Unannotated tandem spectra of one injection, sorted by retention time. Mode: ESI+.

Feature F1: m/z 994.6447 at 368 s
[
767.715 41
726.088 41
589.926 42
565.167 47
558.794 50
521.370 340
520.356 997
518.953 51
476.309 174
475.298 594
420.246 161
419.234 604
368.868 39
364.181 201
363.172 1000
307.109 506
251.050 210
157.942 37
150.807 34
]

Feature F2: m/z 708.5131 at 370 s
[
665.460 54
664.457 281
663.453 471
609.398 48
608.394 303
607.391 544
598.499 25
597.485 102
596.486 24
595.474 30
553.333 35
552.332 261
551.328 534
551.250 27
497.273 48
496.269 375
495.266 1000
495.164 29
441.218 22
440.207 170
439.203 596
384.145 83
383.141 298
327.077 124
134.982 102
95.086 40
93.071 28
81.071 27
]

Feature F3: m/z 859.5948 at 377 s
[
827.771 25
552.890 26
336.265 27
335.264 103
133.103 36
121.102 30
109.102 33
107.087 36
95.087 96
93.071 37
91.055 20
87.093 354
86.080 24
85.077 1000
84.057 33
83.086 23
81.071 97
]

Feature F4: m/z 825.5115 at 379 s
[
825.511 1000
646.623 16
628.611 26
548.303 106
547.288 368
280.267 29
271.083 19
263.260 61
262.258 411
262.228 25
184.076 140
135.118 24
127.041 66
121.103 28
109.102 24
109.030 19
107.087 16
101.025 67
99.046 18
97.030 24
95.087 51
93.071 32
91.056 18
85.030 104
85.025 25
81.071 52
81.035 23
79.056 24
]

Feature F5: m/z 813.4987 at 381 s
[
813.506 1000
606.427 45
574.937 36
535.297 181
535.213 36
534.286 36
533.282 142
356.255 34
345.419 33
262.254 35
224.817 33
218.276 34
184.073 303
151.077 37
121.102 32
96.873 25
81.071 45
]

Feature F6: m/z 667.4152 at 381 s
[
667.410 152
622.424 56
621.420 231
612.298 44
601.442 74
600.431 481
599.428 1000
390.156 40
335.262 44
264.932 37
239.254 39
208.038 36
187.109 34
153.865 39
121.103 41
109.102 40
95.087 161
90.977 266
85.077 35
83.087 44
]

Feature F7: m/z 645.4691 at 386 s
[
645.469 1000
599.436 41
591.358 366
535.298 378
519.369 39
507.375 30
479.235 267
423.179 179
423.126 43
391.251 54
389.235 112
367.117 110
335.219 184
334.212 38
333.204 255
317.286 25
313.277 80
302.064 30
286.766 29
178.061 35
177.055 396
152.936 26
145.030 102
123.118 27
97.103 27
95.087 39
94.098 24
81.071 31
]

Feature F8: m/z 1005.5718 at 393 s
[
939.594 156
939.443 26
938.588 626
937.586 1000
682.363 111
681.349 182
659.371 96
659.264 25
520.303 31
519.300 51
497.318 35
428.509 26
421.141 22
405.142 47
355.361 23
347.099 34
196.933 22
135.989 22
127.017 22
109.102 25
97.030 22
85.030 23
]

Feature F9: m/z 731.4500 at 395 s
[
731.459 658
621.485 446
620.470 280
619.468 498
614.206 38
603.547 168
602.531 75
601.528 151
599.514 72
598.493 49
597.500 65
576.507 45
575.514 139
475.229 62
473.461 37
453.243 77
451.228 78
184.076 54
156.966 200
134.982 1000
123.118 43
121.103 63
109.102 113
107.087 59
95.087 281
93.071 179
81.071 221
79.055 49
]

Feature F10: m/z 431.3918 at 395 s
[
431.389 1000
389.184 28
336.809 23
226.954 29
217.110 111
207.104 26
192.112 22
189.093 30
173.083 129
167.070 196
166.097 51
165.093 151
163.958 21
155.070 671
151.076 29
139.077 21
111.046 107
101.061 29
97.102 25
95.087 53
90.978 23
87.045 33
85.102 27
83.087 35
83.050 50
83.045 17
81.071 32
]

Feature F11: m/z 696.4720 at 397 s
[
680.466 326
679.446 535
661.446 98
624.401 306
623.387 760
599.508 85
598.497 85
597.492 83
568.338 338
567.324 674
512.276 359
511.261 1000
495.276 243
493.259 286
455.208 225
440.215 232
439.203 523
437.195 340
429.509 63
383.148 364
327.083 84
262.256 130
167.131 81
165.116 64
119.087 73
109.103 67
95.087 113
81.071 68
]

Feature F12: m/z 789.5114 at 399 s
[
789.511 1000
723.376 6
711.569 5
614.496 25
613.480 47
534.274 59
533.272 220
512.294 38
511.287 112
505.283 7
483.299 11
460.451 6
423.279 6
408.136 6
357.245 7
335.261 7
273.063 6
199.024 8
198.977 22
195.004 6
184.076 50
141.019 8
121.103 10
112.089 6
109.103 7
95.087 10
85.030 7
81.071 10
]

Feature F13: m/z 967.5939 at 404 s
[
967.600 1000
764.570 33
712.374 94
711.357 208
688.372 23
687.369 84
684.367 27
521.316 36
433.138 31
424.290 19
380.127 18
375.092 22
191.830 19
127.041 37
97.030 115
97.024 26
95.087 29
85.030 91
81.071 35
81.035 31
]

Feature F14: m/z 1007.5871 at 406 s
[
941.625 147
940.603 695
939.601 1000
684.379 97
683.374 174
660.383 38
659.372 57
616.214 31
605.489 30
521.318 60
497.313 41
422.132 29
405.142 39
377.218 26
205.963 31
159.093 27
97.030 26
]

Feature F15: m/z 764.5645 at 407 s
[
764.564 1000
482.308 32
348.289 6
184.076 10
]

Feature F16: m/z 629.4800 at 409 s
[
629.474 1000
453.207 14
445.959 13
423.352 14
374.244 19
373.242 140
362.930 13
335.264 47
318.216 39
317.209 296
313.277 21
133.102 17
123.119 16
121.102 14
95.087 48
93.071 15
85.102 12
81.071 52
]

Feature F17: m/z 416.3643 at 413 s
[
416.365 756
373.310 10
206.125 11
205.122 31
192.110 49
191.107 278
178.094 11
177.091 59
165.091 11
164.083 46
163.075 15
153.088 11
152.080 147
151.075 1000
150.068 228
138.068 13
135.080 13
123.081 23
122.073 23
107.049 10
95.086 18
83.086 15
]

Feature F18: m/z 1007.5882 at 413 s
[
941.611 127
940.604 614
939.601 1000
684.379 91
683.360 162
660.380 23
659.359 121
521.319 75
497.310 44
428.894 16
405.145 77
347.098 27
337.279 26
255.010 15
243.089 16
217.038 15
111.057 14
97.030 55
85.030 20
]

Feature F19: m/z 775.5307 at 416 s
[
775.532 1000
613.683 27
548.545 28
520.307 97
519.291 291
497.319 115
403.045 24
382.726 25
299.064 32
279.189 24
184.076 118
121.103 25
109.102 34
95.087 25
85.030 25
81.071 34
]

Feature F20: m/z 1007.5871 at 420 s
[
941.599 127
940.605 624
939.600 1000
777.554 24
684.378 87
683.361 215
660.376 38
659.372 74
643.325 21
521.317 99
497.318 34
437.491 22
405.143 43
391.817 22
347.102 35
328.279 19
176.147 18
97.029 24
85.030 31
81.020 19
]

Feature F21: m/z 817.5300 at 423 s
[
638.615 240
638.521 193
591.505 290
537.306 422
535.298 774
462.463 165
398.021 159
282.283 266
264.273 179
205.123 172
191.110 888
184.075 198
151.077 1000
135.118 202
133.102 174
123.119 165
121.102 226
109.102 178
107.087 157
104.023 140
95.087 547
93.071 208
81.071 291
]

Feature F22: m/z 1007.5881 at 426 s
[
941.617 61
940.605 632
939.601 1000
683.373 125
660.377 45
659.376 111
569.652 34
549.287 32
521.316 52
493.874 30
421.136 49
405.143 37
347.098 45
299.982 28
155.885 31
154.984 26
97.030 32
77.106 26
]

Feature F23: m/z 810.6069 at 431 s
[
810.606 1000
648.561 6
630.556 12
614.583 16
501.327 7
500.320 23
313.278 9
262.253 54
184.074 17
]

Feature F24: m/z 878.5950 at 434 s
[
860.479 19
812.613 108
811.609 669
810.606 1000
784.907 16
696.959 19
515.541 17
500.332 17
431.247 16
419.292 17
320.880 16
136.903 14
134.078 16
127.076 13
]

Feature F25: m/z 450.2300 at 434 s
[
434.209 285
433.207 897
432.436 28
410.441 47
389.189 118
364.314 28
339.294 32
315.194 58
217.107 200
173.081 231
156.076 123
155.070 1000
111.046 165
97.103 27
95.087 51
83.087 98
83.050 45
81.071 39
]

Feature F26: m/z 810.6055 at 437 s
[
810.606 1000
614.594 6
500.317 30
313.277 7
262.253 27
184.076 36
]

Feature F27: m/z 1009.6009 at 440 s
[
943.646 90
942.619 611
941.617 1000
686.389 39
685.375 179
659.375 97
528.409 28
523.331 41
497.319 35
493.855 30
405.144 39
347.101 42
133.109 21
]

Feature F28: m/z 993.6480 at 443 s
[
993.647 1000
714.419 63
713.413 190
684.376 116
683.362 351
551.363 46
521.315 111
471.162 29
405.144 107
392.163 32
347.099 33
335.660 32
193.949 35
122.147 22
97.030 49
95.087 35
85.030 38
81.071 41
]

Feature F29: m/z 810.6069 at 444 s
[
810.606 1000
791.264 21
539.159 20
477.756 19
444.947 22
349.905 20
301.183 19
262.256 20
184.074 187
95.087 21
]

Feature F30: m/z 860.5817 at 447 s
[
814.594 27
794.602 121
793.599 623
792.595 1000
792.386 27
635.473 16
482.319 17
104.994 18
]

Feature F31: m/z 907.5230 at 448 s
[
817.950 19
631.239 92
630.222 478
629.220 1000
629.121 45
628.216 690
599.209 22
598.211 106
597.202 151
596.204 72
585.205 24
571.204 151
570.206 388
569.203 753
554.226 140
553.222 397
545.983 19
542.219 68
541.210 127
539.252 37
525.236 73
513.189 22
497.171 188
496.168 341
495.165 396
469.196 24
468.180 45
467.178 34
]

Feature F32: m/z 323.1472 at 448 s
[
323.147 1000
252.131 17
251.130 128
212.897 15
197.151 17
109.103 15
95.087 24
90.871 13
]

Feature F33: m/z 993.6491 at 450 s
[
993.645 1000
785.843 55
736.571 59
713.415 166
683.375 300
551.361 57
521.315 78
174.111 41
97.030 68
]

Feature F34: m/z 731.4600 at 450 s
[
731.459 882
621.484 579
620.473 314
619.470 573
603.549 69
602.528 165
601.528 91
597.503 58
475.225 93
461.445 47
453.245 67
451.231 64
325.214 47
196.996 72
184.076 53
156.966 292
134.982 1000
131.086 35
123.119 43
109.103 93
95.087 215
93.071 63
91.056 49
81.071 267
]

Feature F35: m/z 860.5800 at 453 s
[
815.593 11
814.596 10
794.602 153
793.599 583
792.595 1000
792.458 38
635.478 15
482.316 25
104.994 27
95.087 12
81.071 10
]

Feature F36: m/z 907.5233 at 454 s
[
630.222 411
629.221 752
628.214 483
597.212 162
571.215 62
570.206 343
569.203 659
555.243 80
554.227 422
553.221 1000
542.221 55
541.211 104
539.251 50
525.235 55
497.176 59
496.181 195
495.167 312
488.301 35
318.782 35
142.145 33
]

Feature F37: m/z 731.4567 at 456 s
[
731.458 1000
621.483 454
620.472 258
619.468 555
603.546 156
601.525 64
599.514 144
576.528 37
475.812 39
475.229 201
453.243 140
451.228 145
301.215 74
196.998 43
184.076 52
156.966 198
135.118 45
134.982 925
124.938 51
121.102 46
109.103 136
105.071 41
95.087 207
93.071 72
85.077 65
81.071 200
81.067 27
79.056 41
]

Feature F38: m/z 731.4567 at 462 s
[
731.459 1000
621.485 570
620.473 216
619.469 486
603.542 82
602.526 37
601.518 39
599.503 144
597.498 40
575.514 39
475.219 146
453.237 186
452.229 37
451.229 119
325.215 84
301.217 130
196.998 86
184.076 50
156.966 243
134.982 890
124.939 39
121.103 99
109.103 118
107.086 36
95.087 121
93.071 45
81.071 193
79.055 70
]

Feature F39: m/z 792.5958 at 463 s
[
792.596 1000
612.544 7
483.319 12
482.308 24
376.324 11
198.974 15
185.044 6
184.076 29
146.982 14
86.097 13
]

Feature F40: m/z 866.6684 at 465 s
[
866.669 1000
800.531 25
732.477 24
731.458 50
730.461 8
686.617 6
641.526 8
617.466 19
501.331 5
500.329 21
475.227 7
451.226 6
184.076 27
156.966 9
146.984 31
86.098 18
]

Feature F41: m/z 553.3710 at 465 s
[
486.420 39
428.052 50
314.188 157
313.180 1000
306.286 41
299.231 38
295.330 38
191.944 43
133.996 36
80.873 36
]

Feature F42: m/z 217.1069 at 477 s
[
217.106 760
199.099 46
194.945 49
190.964 292
176.974 123
173.081 252
172.953 502
172.099 169
159.086 43
158.081 1000
157.028 32
156.076 114
155.977 182
155.070 677
154.943 59
153.939 35
144.104 49
141.961 34
131.975 94
129.056 130
127.076 47
113.965 129
111.046 295
101.061 159
87.046 566
86.061 205
84.961 39
83.050 65
]

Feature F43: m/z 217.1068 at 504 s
[
217.106 518
212.957 101
199.098 43
195.944 135
194.944 1000
193.951 103
190.966 28
176.935 37
173.081 255
172.955 88
158.083 120
156.076 35
155.977 44
155.070 525
154.943 34
129.056 104
127.077 24
111.046 198
101.087 19
101.061 32
89.024 26
87.045 107
83.051 85
]

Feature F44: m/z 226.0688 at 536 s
[
208.947 30
208.062 30
203.941 48
186.959 30
184.971 70
181.953 94
180.067 27
177.149 21
170.082 31
165.043 28
163.940 145
160.099 45
159.086 41
158.081 1000
155.977 19
146.963 30
141.960 20
131.976 27
128.952 34
105.936 31
90.977 299
86.061 44
]

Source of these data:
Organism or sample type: Zea mays
Mass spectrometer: Q-Exactive
Study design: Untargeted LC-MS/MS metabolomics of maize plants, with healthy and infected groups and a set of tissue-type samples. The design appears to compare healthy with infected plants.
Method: Q-Exactive LC-MS/MS
Health: healthy
Dataset: 3D-Maize I
Keywords: Maize, Metabolomics, LC-MS/MS
